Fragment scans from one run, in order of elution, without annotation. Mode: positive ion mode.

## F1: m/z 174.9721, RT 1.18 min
93.0862: 6; 97.9938: 81; 98.9903: 7; 99.9897: 8; 100.0225: 6; 106.9986: 100; 107.9943: 6; 116.0044: 46; 117.0028: 6; 118.0058: 9; 125.0092: 11; 137.0015: 59; 146.0062: 46; 155.0120: 7

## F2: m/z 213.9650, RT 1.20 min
74.0684: 8; 97.9923: 23; 107.0001: 32; 116.0041: 35; 118.9241: 9; 137.0013: 100; 143.0957: 10; 146.0067: 48; 147.0055: 10; 172.0998: 9; 176.0080: 42; 177.0097: 15; 180.9800: 13; 184.9771: 9

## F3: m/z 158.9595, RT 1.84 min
97.9938: 47; 98.9909: 14; 106.9989: 54; 107.9941: 12; 115.9836: 8; 116.0047: 100; 117.0036: 17; 125.0121: 13; 137.0004: 29; 138.0016: 15; 139.0002: 8; 141.9519: 8; 146.0069: 44; 147.0108: 12

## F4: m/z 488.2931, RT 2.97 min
47.9012: 8; 159.1115: 8; 240.0550: 8; 345.1600: 9; 367.7224: 7; 408.0956: 7; 414.2934: 7; 432.1034: 7; 467.1604: 7; 470.2787: 8; 471.2762: 9; 485.2264: 7; 486.7632: 7; 488.2990: 100

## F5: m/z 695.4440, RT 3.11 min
139.0755: 74; 277.1318: 76; 373.2160: 94; 396.2018: 74; 430.1177: 85; 433.1604: 100; 452.2216: 81; 472.1083: 73; 532.4467: 92; 532.6442: 74; 536.0112: 76; 586.0151: 85; 652.2549: 79; 675.1591: 84

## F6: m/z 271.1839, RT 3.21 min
93.0708: 67; 95.0858: 75; 121.1065: 81; 125.9543: 77; 185.0540: 69; 188.9424: 69; 191.1645: 100; 193.1035: 67; 193.9478: 80; 194.9884: 88; 195.1413: 73; 227.1464: 66; 236.9710: 75; 241.9377: 67

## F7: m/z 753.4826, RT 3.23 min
216.1242: 90; 226.9553: 78; 229.0580: 100; 337.1799: 90; 339.1340: 78; 438.8528: 83; 443.1193: 93; 557.2766: 78; 566.8011: 79; 590.5327: 78; 633.8575: 100; 665.8124: 90; 696.2515: 91; 741.7380: 83

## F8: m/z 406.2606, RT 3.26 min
185.1021: 5; 214.1400: 5; 283.2034: 4; 319.1469: 6; 331.1904: 5; 332.2177: 5; 336.2500: 5; 358.2480: 8; 358.7694: 5; 359.1766: 5; 376.2575: 9; 403.2526: 5; 404.2068: 5; 406.2652: 100

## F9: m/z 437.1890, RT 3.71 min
111.0466: 6; 137.0616: 6; 182.0359: 6; 224.1830: 6; 278.8887: 6; 287.1133: 6; 299.9310: 6; 360.9193: 5; 361.2342: 21; 368.8367: 6; 383.2407: 9; 408.1430: 6; 411.1273: 6; 437.1928: 100

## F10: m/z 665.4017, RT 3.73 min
199.0957: 7; 226.9489: 12; 294.9481: 9; 306.9222: 8; 344.1488: 9; 356.9195: 11; 437.2002: 12; 439.1005: 7; 460.9141: 7; 507.8642: 7; 516.8473: 7; 587.2795: 7; 622.7859: 9; 665.4061: 100

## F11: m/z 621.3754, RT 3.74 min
135.1325: 8; 187.0992: 9; 199.0564: 10; 235.9777: 9; 293.1123: 9; 310.1203: 8; 379.9871: 10; 461.1619: 9; 506.7949: 11; 511.8515: 9; 513.5502: 9; 564.1197: 9; 619.2552: 8; 621.3835: 100

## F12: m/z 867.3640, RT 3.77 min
100.9454: 8; 295.0677: 9; 358.8319: 9; 381.1945: 8; 453.1682: 100; 454.1718: 40; 455.1726: 17; 456.1650: 10; 612.1699: 10; 631.9767: 8; 649.6724: 8; 685.4005: 9; 729.8162: 8; 803.2556: 8

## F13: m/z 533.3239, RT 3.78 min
98.9757: 6; 99.0450: 5; 106.0730: 7; 117.0559: 6; 133.0862: 5; 158.9656: 5; 245.0720: 5; 367.1457: 6; 402.2499: 9; 403.9208: 5; 431.1269: 5; 465.2389: 6; 530.3749: 5; 533.3301: 100

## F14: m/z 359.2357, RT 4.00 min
90.9800: 5; 133.0643: 7; 133.9833: 5; 157.0873: 6; 167.0572: 5; 197.0963: 5; 281.2069: 7; 282.9104: 5; 300.9145: 5; 339.1954: 10; 340.1962: 6; 357.1436: 6; 357.2038: 18; 359.2401: 100

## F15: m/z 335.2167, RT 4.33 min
135.0816: 4; 149.0957: 4; 193.0826: 3; 202.1028: 4; 214.9226: 4; 245.9762: 3; 256.1758: 5; 257.9718: 6; 271.7635: 4; 283.1250: 4; 288.1494: 4; 291.9857: 4; 333.1991: 7; 335.2198: 100

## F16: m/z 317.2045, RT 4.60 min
154.0148: 8; 163.1122: 9; 173.0249: 10; 175.1411: 9; 215.1445: 8; 225.9327: 13; 245.1565: 8; 247.7743: 8; 279.2301: 9; 280.2333: 8; 299.2007: 9; 301.2100: 35; 315.2228: 65; 317.2083: 100

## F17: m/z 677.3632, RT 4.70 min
182.0467: 5; 251.1590: 5; 284.2076: 5; 335.1606: 5; 441.1671: 5; 448.3304: 6; 483.3660: 4; 515.3139: 5; 516.3170: 8; 521.1449: 5; 565.5906: 5; 581.7903: 5; 675.6623: 5; 677.3704: 100

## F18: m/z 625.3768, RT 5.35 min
107.9662: 68; 122.0550: 65; 135.0001: 68; 159.1182: 73; 186.0822: 69; 248.9374: 81; 363.9127: 71; 432.0459: 71; 462.8143: 97; 491.8258: 66; 521.2421: 63; 548.3535: 82; 548.6285: 74; 557.1957: 100

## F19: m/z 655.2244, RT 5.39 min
519.2105: 16; 523.2015: 49; 525.2146: 16; 533.2161: 30; 539.2302: 31; 540.2378: 25; 550.2230: 19; 551.2318: 46; 553.2111: 40; 568.2322: 100; 569.2337: 26; 595.2072: 22; 595.2452: 16; 596.2249: 18

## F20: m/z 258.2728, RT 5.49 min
105.0666: 78; 109.1004: 84; 125.0990: 67; 133.0009: 69; 134.9449: 78; 158.9654: 69; 165.1665: 81; 178.9907: 77; 189.1633: 77; 193.0135: 75; 206.8376: 67; 236.9910: 73; 256.2603: 70; 256.3029: 100

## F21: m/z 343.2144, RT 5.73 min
141.0081: 54; 159.1189: 56; 163.0715: 68; 204.9536: 62; 216.2261: 59; 252.1101: 54; 268.8792: 54; 298.1123: 78; 299.1611: 64; 309.1906: 80; 318.0851: 57; 340.1866: 84; 341.2060: 100; 341.2750: 67

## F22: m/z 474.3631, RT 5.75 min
97.0369: 43; 226.9630: 42; 233.1259: 41; 236.1460: 68; 268.0802: 41; 313.2766: 64; 328.8930: 41; 350.1829: 45; 358.8639: 43; 372.2287: 42; 426.2393: 43; 437.0043: 42; 450.1425: 46; 451.1433: 100

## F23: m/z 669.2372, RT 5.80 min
495.2289: 14; 523.1937: 36; 526.2065: 15; 533.2101: 16; 539.2350: 34; 540.2354: 47; 547.2061: 15; 551.2289: 52; 553.2090: 52; 554.2126: 34; 568.2292: 100; 569.2326: 40; 570.2463: 28; 595.2153: 14

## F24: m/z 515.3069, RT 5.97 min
157.1165: 56; 167.1077: 56; 170.0634: 59; 226.9650: 60; 289.1906: 73; 325.3322: 54; 364.2047: 54; 403.1181: 55; 455.2338: 67; 481.0336: 60; 512.3322: 100; 512.8185: 51; 513.2629: 87; 513.3306: 50

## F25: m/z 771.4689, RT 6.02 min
216.9244: 61; 226.9496: 58; 250.7325: 59; 304.8995: 80; 388.1783: 60; 426.8817: 63; 430.9162: 100; 434.9240: 78; 450.0890: 59; 501.1843: 70; 634.9174: 64; 741.4481: 60; 767.5797: 60; 769.4166: 64

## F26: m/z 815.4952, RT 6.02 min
132.9865: 67; 263.2394: 62; 380.2195: 61; 518.8989: 68; 545.3458: 70; 610.0799: 61; 641.7044: 64; 713.8751: 100; 743.1234: 64; 747.6434: 73; 752.2098: 64; 753.1761: 73; 771.3663: 62; 790.7524: 74

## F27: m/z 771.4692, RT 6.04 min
49.0294: 78; 160.0959: 68; 204.9467: 71; 237.0116: 81; 267.2097: 61; 269.0996: 65; 286.1967: 100; 311.1478: 65; 331.9878: 68; 563.3605: 71; 608.3717: 71; 711.0612: 63; 713.6956: 71; 769.2082: 67

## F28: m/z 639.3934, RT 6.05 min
271.1469: 66; 371.1607: 100; 401.1862: 59; 427.8697: 61; 451.2049: 52; 457.3249: 48; 473.2444: 54; 483.0562: 51; 495.5302: 57; 503.9018: 51; 508.2305: 52; 569.1231: 79; 570.1205: 52; 595.2211: 54

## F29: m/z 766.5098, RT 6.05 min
183.0972: 83; 226.1712: 72; 247.2235: 95; 287.2109: 73; 294.1829: 67; 366.2007: 100; 366.2314: 83; 372.1578: 72; 424.8620: 81; 441.1635: 72; 458.1124: 70; 611.9205: 72; 692.2966: 69; 702.7918: 77

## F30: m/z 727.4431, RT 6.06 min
205.9082: 68; 226.9482: 76; 260.9402: 64; 330.1454: 71; 371.2108: 72; 458.2708: 65; 619.2729: 83; 630.4448: 76; 641.3480: 100; 647.0254: 67; 652.7933: 96; 671.3379: 65; 688.8308: 74; 723.4946: 72

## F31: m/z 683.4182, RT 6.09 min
112.0504: 75; 201.0767: 75; 206.9743: 75; 213.1054: 75; 274.1304: 88; 429.8808: 76; 490.3480: 93; 498.5603: 76; 505.2607: 100; 524.5860: 80; 524.8093: 75; 535.3050: 76; 655.4235: 85; 680.9489: 75

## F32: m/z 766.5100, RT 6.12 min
136.0052: 66; 224.1260: 64; 226.9499: 56; 267.1707: 81; 288.9199: 100; 291.2449: 59; 317.0766: 66; 363.2217: 67; 366.1963: 81; 369.2576: 56; 424.8990: 59; 531.2062: 73; 537.7202: 57; 598.3226: 64

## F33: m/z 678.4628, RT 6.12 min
97.0639: 57; 133.0823: 56; 147.1817: 56; 299.1182: 54; 315.1728: 56; 350.8929: 56; 352.9422: 54; 412.2948: 72; 516.0346: 63; 540.0391: 55; 597.3325: 100; 608.2197: 55; 614.3350: 56; 676.0732: 62

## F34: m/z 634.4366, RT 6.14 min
147.0771: 37; 152.9763: 40; 215.0858: 37; 247.2055: 52; 282.8745: 43; 310.9135: 37; 419.1729: 40; 433.2675: 37; 513.2686: 45; 538.7972: 36; 603.1769: 38; 603.9102: 36; 617.4288: 80; 634.4433: 100

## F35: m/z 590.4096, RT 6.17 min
133.0811: 45; 149.0953: 58; 163.1141: 41; 187.0092: 43; 243.1198: 39; 278.8858: 45; 309.1371: 41; 332.1626: 40; 332.8956: 42; 453.1694: 43; 481.2659: 51; 573.4008: 66; 588.3362: 71; 588.4141: 100

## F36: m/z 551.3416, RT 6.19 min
153.0523: 77; 178.2083: 72; 199.0924: 100; 201.1162: 73; 214.1197: 66; 229.1406: 73; 275.1692: 59; 287.1441: 61; 329.0936: 65; 332.7388: 62; 341.2940: 65; 425.2149: 74; 426.2167: 70; 465.2449: 84

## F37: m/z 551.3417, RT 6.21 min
111.0375: 47; 125.0631: 43; 155.0676: 45; 169.0788: 54; 171.0649: 57; 186.0842: 93; 374.9773: 49; 465.2482: 100; 466.2429: 57; 479.2637: 69; 481.2592: 41; 532.3997: 40; 538.3300: 44; 548.3873: 43

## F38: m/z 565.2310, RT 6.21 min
158.9651: 48; 226.9539: 25; 410.7088: 22; 477.2325: 27; 478.2448: 25; 493.2207: 30; 521.2156: 81; 522.2220: 60; 527.3109: 22; 537.2429: 65; 538.2468: 28; 548.2321: 27; 550.2197: 100; 551.2186: 53

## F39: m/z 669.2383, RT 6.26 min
398.8937: 43; 459.0973: 34; 551.2203: 30; 553.2437: 63; 553.7485: 37; 554.2481: 48; 556.2518: 30; 565.2407: 41; 567.2228: 73; 568.2278: 32; 580.2182: 45; 582.2507: 100; 583.2531: 39; 667.2380: 70

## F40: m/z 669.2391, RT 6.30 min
135.0555: 40; 289.1874: 37; 510.2741: 40; 523.2392: 39; 539.2422: 37; 553.2450: 100; 554.2427: 47; 555.2620: 47; 565.2393: 44; 567.2202: 73; 568.2339: 43; 582.2511: 73; 583.2515: 80; 667.2463: 51

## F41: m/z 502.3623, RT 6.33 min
121.1004: 36; 177.1130: 42; 197.0983: 40; 207.0518: 43; 209.0897: 44; 214.9175: 36; 243.1256: 53; 271.1602: 38; 283.1685: 40; 335.2774: 44; 400.6967: 41; 402.2637: 44; 485.3429: 100; 486.3490: 51

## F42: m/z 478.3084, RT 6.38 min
285.2485: 53; 344.9988: 58; 347.1607: 58; 350.9043: 55; 379.0574: 54; 409.0892: 67; 411.1202: 55; 415.1859: 55; 433.1953: 92; 436.2832: 100; 456.2110: 71; 457.0494: 62; 475.8109: 55; 476.3710: 63

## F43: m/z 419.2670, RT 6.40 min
112.0505: 74; 168.0583: 82; 202.1478: 71; 214.2662: 77; 293.1385: 100; 295.1465: 73; 308.2487: 71; 320.2416: 80; 329.6826: 86; 362.8354: 88; 370.8343: 73; 411.3867: 83; 416.2818: 77; 416.3253: 73

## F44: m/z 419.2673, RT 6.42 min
81.0129: 86; 157.9757: 77; 188.9188: 79; 276.1674: 90; 308.8710: 86; 310.9483: 84; 325.0707: 79; 335.8062: 86; 337.8916: 88; 340.8829: 100; 353.7245: 90; 368.0546: 93; 395.2705: 79; 416.2687: 79

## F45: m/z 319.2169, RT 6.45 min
112.9982: 67; 137.1004: 57; 139.0740: 63; 160.1287: 69; 190.1183: 66; 190.9368: 76; 198.9126: 70; 249.9113: 69; 255.0524: 57; 260.1079: 71; 261.1455: 57; 279.1511: 63; 282.2082: 100; 287.8791: 60

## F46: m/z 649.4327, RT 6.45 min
163.1087: 62; 279.9829: 71; 364.0831: 77; 367.3443: 100; 375.2429: 59; 385.1837: 59; 420.8929: 59; 434.1989: 65; 458.2062: 68; 494.9148: 59; 530.6605: 62; 555.1818: 68; 568.7815: 77; 647.3972: 73

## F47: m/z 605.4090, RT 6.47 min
184.0786: 84; 247.1757: 71; 285.9207: 71; 296.1897: 74; 341.0587: 95; 354.8700: 89; 385.7929: 74; 441.6860: 71; 457.2908: 100; 475.4112: 71; 521.1505: 73; 534.2695: 90; 582.2094: 85; 588.3521: 73

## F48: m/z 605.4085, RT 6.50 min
169.1071: 78; 288.0883: 73; 293.1666: 75; 309.2027: 100; 313.2715: 82; 374.8420: 75; 398.8979: 75; 424.8537: 78; 470.1456: 76; 505.2471: 84; 534.2326: 75; 585.2370: 85; 597.7141: 93; 601.4123: 73

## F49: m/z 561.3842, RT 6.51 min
147.1140: 47; 220.9289: 68; 235.0184: 77; 281.0359: 52; 288.9164: 100; 307.3091: 49; 383.1630: 51; 404.8456: 49; 428.1331: 48; 503.1828: 57; 509.9904: 49; 539.1606: 55; 549.1591: 65; 558.3416: 58

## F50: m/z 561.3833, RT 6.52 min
210.1091: 75; 251.0762: 55; 288.9183: 100; 355.2296: 60; 379.1496: 69; 396.7781: 73; 427.7128: 57; 454.8256: 58; 456.6692: 58; 461.2904: 61; 461.7649: 58; 485.1178: 69; 503.2537: 77; 547.5323: 56

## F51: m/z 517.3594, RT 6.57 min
162.9436: 75; 214.9190: 72; 243.9430: 80; 258.9988: 97; 265.2592: 75; 281.8607: 100; 309.8927: 82; 351.9748: 73; 388.1927: 75; 399.0970: 77; 489.7403: 72; 507.7778: 97; 508.2936: 83; 512.2897: 82

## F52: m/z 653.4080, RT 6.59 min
173.1550: 76; 220.0190: 68; 226.9530: 63; 227.1269: 85; 256.9182: 66; 357.1379: 71; 379.9604: 100; 403.1900: 66; 535.6643: 64; 540.3444: 73; 585.1278: 86; 623.3146: 73; 632.5693: 66; 650.4130: 75

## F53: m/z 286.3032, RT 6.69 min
121.9693: 18; 144.8927: 23; 149.1561: 17; 153.9821: 18; 155.1820: 16; 166.0703: 16; 207.1322: 16; 212.1975: 17; 220.9411: 20; 231.1697: 18; 251.9354: 26; 284.1710: 24; 284.2925: 100; 284.3338: 29

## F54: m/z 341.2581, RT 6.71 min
133.0879: 100; 171.0120: 79; 171.1109: 98; 277.1867: 90; 279.1552: 73; 286.3049: 83; 292.8912: 96; 293.0717: 98; 298.9087: 94; 302.9855: 73; 312.9163: 88; 318.1973: 79; 326.3311: 87; 331.2164: 96

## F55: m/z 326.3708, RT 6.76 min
100.9982: 25; 135.1152: 23; 142.8870: 25; 186.2191: 100; 187.2288: 26; 195.1304: 25; 197.1257: 27; 204.8808: 21; 215.1782: 23; 266.1270: 28; 286.3123: 42; 286.9945: 24; 321.3846: 25; 324.3666: 26

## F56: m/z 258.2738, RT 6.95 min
78.0701: 88; 133.0644: 70; 155.1416: 73; 168.8195: 100; 178.9886: 71; 199.1703: 68; 207.1799: 76; 220.0508: 86; 224.1968: 71; 225.9103: 68; 239.1356: 76; 243.1464: 97; 246.1468: 73; 253.1263: 74

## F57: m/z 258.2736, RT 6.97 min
116.9945: 30; 123.0855: 41; 141.9963: 39; 162.9481: 31; 166.1003: 34; 166.1259: 34; 183.9135: 28; 215.0448: 32; 220.8869: 31; 220.9313: 33; 225.1781: 30; 228.1349: 40; 233.8478: 36; 256.2623: 100

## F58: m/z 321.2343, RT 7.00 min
135.0481: 90; 153.0568: 77; 163.1133: 65; 163.1514: 70; 165.1272: 63; 191.8310: 58; 218.1304: 58; 264.8689: 83; 275.2047: 95; 277.1127: 100; 281.1516: 70; 305.2364: 65; 319.1596: 92; 319.2209: 48

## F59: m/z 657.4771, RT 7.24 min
139.1181: 49; 165.0862: 48; 226.9523: 73; 406.8808: 46; 428.0617: 46; 462.8035: 67; 478.3950: 50; 481.4252: 100; 490.2581: 49; 542.4424: 52; 631.8714: 74; 655.2173: 49; 655.2861: 86; 655.3566: 71

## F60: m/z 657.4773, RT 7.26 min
135.0526: 83; 152.9066: 100; 158.9666: 80; 163.1158: 81; 199.0551: 86; 323.1239: 73; 368.2972: 95; 373.1938: 75; 391.1767: 84; 500.7248: 72; 511.3019: 73; 543.2374: 73; 591.5257: 77; 621.2523: 75

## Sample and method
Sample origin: Cyanobacteria
MS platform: maXis
Preparation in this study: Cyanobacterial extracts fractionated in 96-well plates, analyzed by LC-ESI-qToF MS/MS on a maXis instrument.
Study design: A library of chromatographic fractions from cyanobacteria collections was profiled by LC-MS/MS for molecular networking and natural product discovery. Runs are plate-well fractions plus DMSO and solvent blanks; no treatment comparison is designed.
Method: LC-ESI-qToF MS/MS, maXis
Dataset: Cyanobacteria
Repository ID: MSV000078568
